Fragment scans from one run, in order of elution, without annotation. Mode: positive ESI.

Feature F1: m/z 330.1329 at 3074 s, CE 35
- ++++ > 50 %: 177.014

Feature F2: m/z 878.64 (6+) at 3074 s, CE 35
- ++++ > 50 %: 934.221 / 958.924
- +++ 15–50 %: 800.259 / 817.904 / 930.127 / 1026.754 / 1918.986 / 1949.169 / 1965.349
- ++ 4–15 %: 633.088 / 709.775 / 718.084 / 746.596 / 747.454 / 801.049 / 840.268 / 846.253 / 864.358 / 901.556 / 910.174 / 928.011 / 946.468 / 964.012 / 980.155 / 983.602 / 984.298 / 1004.991 / 1012.140 / 1022.151 / 1025.970 / 1057.708 / 1090.469 / 1116.679 / 1917.632 / 1937.168 / 1988.839

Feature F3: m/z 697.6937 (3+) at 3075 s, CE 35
- ++++ > 50 %: 1878.446 / 1928.352
- +++ 15–50 %: 472.384 / 658.880 / 775.594 / 902.407 / 943.597 / 1316.619 / 1799.068 / 1899.894 / 1949.604 / 1982.742
- ++ 4–15 %: 281.167 / 388.344 / 500.774 / 621.859 / 678.626 / 679.497 / 773.610 / 776.717 / 800.390 / 849.590 / 888.325 / 903.069 / 962.177 / 962.855 / 980.445 / 1091.485 / 1148.647 / 1920.709 / 1935.332 / 1952.098 / 1956.397 / 1970.350 / 1974.808 / 1984.916

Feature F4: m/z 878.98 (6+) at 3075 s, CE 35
- ++++ > 50 %: 934.271 / 958.925
- +++ 15–50 %: 1026.575 / 1079.974
- ++ 4–15 %: 718.143 / 746.426 / 767.347 / 768.574 / 795.947 / 817.958 / 839.351 / 842.379 / 846.332 / 864.130 / 901.450 / 905.626 / 920.187 / 927.836 / 959.948 / 999.661 / 1005.252 / 1012.153 / 1022.495 / 1025.948 / 1054.823 / 1855.286 / 1885.906 / 1900.429 / 1945.109 / 1974.603 / 1982.157 / 1990.792

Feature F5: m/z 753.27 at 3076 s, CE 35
- ++++ > 50 %: 677.210 / 709.715
- +++ 15–50 %: 559.136 / 573.941 / 684.543 / 698.835 / 717.929 / 735.643 / 736.317 / 739.643
- ++ 4–15 %: 306.070 / 333.979 / 373.089 / 477.095 / 517.422 / 528.970 / 575.203 / 578.236 / 583.870 / 589.206 / 612.214 / 616.009 / 620.979 / 633.289 / 638.490 / 640.536 / 641.499 / 643.297 / 655.544 / 660.690 / 689.518 / 718.567 / 721.527 / 728.516 / 731.391 / 744.446

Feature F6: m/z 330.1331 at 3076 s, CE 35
- ++++ > 50 %: 177.060
- ++ 4–15 %: 144.988

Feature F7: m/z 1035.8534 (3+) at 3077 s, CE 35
- ++++ > 50 %: 1973.123
- +++ 15–50 %: 959.217 / 992.286 / 1438.243
- ++ 4–15 %: 1148.918 / 1274.223 / 1373.862 / 1438.964 / 1960.715 / 1977.731 / 1994.941

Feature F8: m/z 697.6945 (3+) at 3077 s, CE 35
- ++++ > 50 %: 1993.996
- +++ 15–50 %: 1956.943
- ++ 4–15 %: 902.621 / 1801.173 / 1839.766 / 1960.154

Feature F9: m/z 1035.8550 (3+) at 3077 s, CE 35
- ++++ > 50 %: 1818.567 / 1988.373
- +++ 15–50 %: 959.478 / 986.699 / 992.206 / 992.830 / 1438.656 / 1866.022 / 1990.420
- ++ 4–15 %: 954.807 / 1148.854 / 1184.329 / 1274.222 / 1373.644 / 1374.584 / 1439.426 / 1488.326 / 1844.375 / 1946.290 / 1971.664 / 1979.639

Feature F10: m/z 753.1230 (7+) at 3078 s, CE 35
- ++++ > 50 %: 1986.256
- +++ 15–50 %: 767.449 / 818.039 / 821.540 / 934.039 / 1880.182 / 1883.247 / 1932.394
- ++ 4–15 %: 582.687 / 636.691 / 689.564 / 698.981 / 706.758 / 736.435 / 739.985 / 783.195 / 791.581 / 826.334 / 846.216 / 846.852 / 864.408 / 887.250 / 934.807 / 935.545 / 958.924 / 991.027 / 1912.195 / 1978.068

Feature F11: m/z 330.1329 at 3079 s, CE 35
- ++++ > 50 %: 176.989
- ++ 4–15 %: 144.974

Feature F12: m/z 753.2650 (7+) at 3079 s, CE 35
- ++++ > 50 %: 818.148 / 846.305 / 934.316 / 1949.313
- +++ 15–50 %: 710.053 / 717.972 / 739.955 / 767.453 / 800.286 / 819.754 / 821.443 / 822.084 / 864.300 / 887.169 / 901.779 / 959.057 / 1966.171 / 1970.423 / 1973.682 / 1984.931 / 1996.576
- ++ 4–15 %: 573.898 / 640.577 / 654.586 / 677.852 / 698.933 / 787.298 / 795.945 / 852.810 / 855.480 / 900.736 / 919.599 / 935.856 / 1917.079 / 1918.003 / 1935.227

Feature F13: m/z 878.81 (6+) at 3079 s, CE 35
- ++++ > 50 %: 934.235 / 958.994 / 1026.572
- +++ 15–50 %: 846.213 / 1012.249 / 1948.334 / 1995.255 / 1996.586
- ++ 4–15 %: 698.700 / 710.037 / 718.180 / 735.847 / 746.511 / 767.201 / 800.274 / 809.265 / 818.076 / 838.276 / 893.896 / 919.993 / 935.400 / 976.400 / 983.706 / 998.652 / 1005.460 / 1012.870 / 1027.782 / 1034.946 / 1054.802 / 1079.916 / 1189.211 / 1955.862 / 1958.987 / 1962.001 / 1964.091 / 1980.742

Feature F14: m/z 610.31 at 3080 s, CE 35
- ++++ > 50 %: 281.176 / 330.182
- ++ 4–15 %: 282.142 / 582.217 / 591.888 / 593.882

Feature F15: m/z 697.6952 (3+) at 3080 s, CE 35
- ++++ > 50 %: 500.970 / 775.540 / 902.609 / 1964.694 / 1978.329
- +++ 15–50 %: 388.416 / 472.569 / 622.180 / 654.218 / 658.764 / 659.543 / 685.991 / 738.369 / 849.614 / 903.548 / 980.828 / 1091.366 / 1148.587 / 1316.594 / 1853.634 / 1940.681
- ++ 4–15 %: 565.392 / 574.931 / 623.909 / 678.908 / 776.671 / 847.035 / 893.180 / 949.177 / 955.741 / 981.560 / 1092.518 / 1149.693 / 1298.682 / 1317.556 / 1989.586

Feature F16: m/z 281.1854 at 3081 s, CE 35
- ++++ > 50 %: 234.110
- +++ 15–50 %: 201.147
- ++ 4–15 %: 235.158

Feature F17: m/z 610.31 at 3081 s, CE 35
- ++++ > 50 %: 281.280 / 330.226
- ++ 4–15 %: 234.157 / 467.152 / 537.585 / 544.830 / 550.697 / 591.695 / 600.140

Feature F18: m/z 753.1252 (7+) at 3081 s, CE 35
- ++++ > 50 %: 821.493 / 934.233 / 1982.828
- +++ 15–50 %: 718.598 / 768.292 / 800.488 / 818.159 / 844.471 / 846.516 / 887.057 / 893.790 / 959.129 / 1887.456 / 1921.166 / 1925.248 / 1941.851
- ++ 4–15 %: 574.148 / 618.247 / 640.439 / 670.282 / 684.835 / 717.765 / 736.312 / 739.940 / 767.353 / 795.967 / 810.298 / 824.778 / 840.815 / 842.563 / 854.086 / 864.275 / 905.354 / 931.622 / 932.495 / 1945.813

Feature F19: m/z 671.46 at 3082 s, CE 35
- ++++ > 50 %: 281.261
- +++ 15–50 %: 653.274
- ++ 4–15 %: 234.268 / 369.168 / 447.240 / 477.213 / 495.271 / 506.307 / 603.260 / 654.073 / 663.243

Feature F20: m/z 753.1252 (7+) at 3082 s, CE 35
- ++++ > 50 %: 795.909 / 800.430 / 821.494 / 843.857 / 846.233 / 1906.689 / 1963.339 / 1967.486 / 1990.954
- +++ 15–50 %: 710.166 / 718.203 / 726.492 / 739.305 / 764.327 / 768.132 / 796.846 / 809.530 / 810.149 / 813.939 / 817.849 / 818.880 / 822.723 / 864.620 / 887.222 / 888.602 / 905.245 / 934.160 / 959.528 / 1840.595 / 1858.199 / 1946.209 / 1950.289 / 1980.134 / 1989.847 / 1992.720 / 1995.120

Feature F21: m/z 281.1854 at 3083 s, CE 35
- ++++ > 50 %: 234.133
- +++ 15–50 %: 201.227
- ++ 4–15 %: 235.135

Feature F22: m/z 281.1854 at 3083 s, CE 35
- ++++ > 50 %: 234.173 / 235.127
- +++ 15–50 %: 201.126
- ++ 4–15 %: 236.185

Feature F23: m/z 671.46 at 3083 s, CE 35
- ++++ > 50 %: 281.301
- ++ 4–15 %: 201.064 / 234.156 / 484.992 / 535.363 / 625.285 / 626.041 / 637.145 / 641.623 / 647.626 / 652.949 / 653.573 / 661.815

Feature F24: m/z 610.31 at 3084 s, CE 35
- ++++ > 50 %: 281.142 / 330.139
- +++ 15–50 %: 355.055 / 582.990
- ++ 4–15 %: 234.228 / 309.244 / 315.020 / 435.285 / 519.632 / 566.617 / 590.995 / 592.524 / 593.426

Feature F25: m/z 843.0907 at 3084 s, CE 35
- ++++ > 50 %: 701.846 / 795.860 / 824.368 / 827.655
- +++ 15–50 %: 662.411 / 769.585 / 771.509 / 806.453 / 812.779 / 825.443
- ++ 4–15 %: 284.725 / 353.386 / 472.421 / 503.028 / 559.192 / 593.555 / 614.601 / 667.363 / 722.446 / 747.115

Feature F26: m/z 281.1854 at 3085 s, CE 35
- ++++ > 50 %: 234.147
- +++ 15–50 %: 201.211
- ++ 4–15 %: 235.190

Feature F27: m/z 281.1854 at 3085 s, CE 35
- ++++ > 50 %: 235.167
- +++ 15–50 %: 202.182
- ++ 4–15 %: 201.130 / 236.102

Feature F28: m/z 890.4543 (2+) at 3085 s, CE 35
- ++++ > 50 %: 794.306 / 833.266 / 929.524 / 986.664
- +++ 15–50 %: 675.262 / 775.813 / 825.052 / 912.218 / 987.576 / 1087.538 / 1492.555
- ++ 4–15 %: 461.286 / 492.142 / 562.185 / 580.409 / 693.291 / 776.859 / 795.426 / 816.077 / 825.954 / 832.641 / 834.270 / 851.218 / 859.532 / 872.719 / 881.571 / 930.473 / 955.989 / 977.764 / 1088.653 / 1201.816 / 1284.843 / 1288.044 / 1288.831 / 1301.659 / 1493.567

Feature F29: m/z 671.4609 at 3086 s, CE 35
- ++++ > 50 %: 281.273
- ++ 4–15 %: 234.287 / 482.277 / 525.339 / 580.758 / 611.570

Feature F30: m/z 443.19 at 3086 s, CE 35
- ++++ > 50 %: 330.117 / 397.180 / 425.317 / 427.391 / 434.431
- +++ 15–50 %: 255.300 / 288.134 / 295.198 / 323.003 / 346.314 / 392.182 / 394.201 / 411.836 / 432.115
- ++ 4–15 %: 128.971 / 175.070 / 210.143 / 213.095 / 224.872 / 232.091 / 242.117 / 251.062 / 273.255 / 281.315 / 285.351 / 289.949 / 301.164 / 308.354 / 311.107 / 328.131 / 340.997 / 357.433 / 399.321 / 407.398 / 408.193 / 424.302

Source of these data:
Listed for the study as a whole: food metagenome, blank sample
MS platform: LTQ-FT (Thermo Fisher Scientific)
Sample: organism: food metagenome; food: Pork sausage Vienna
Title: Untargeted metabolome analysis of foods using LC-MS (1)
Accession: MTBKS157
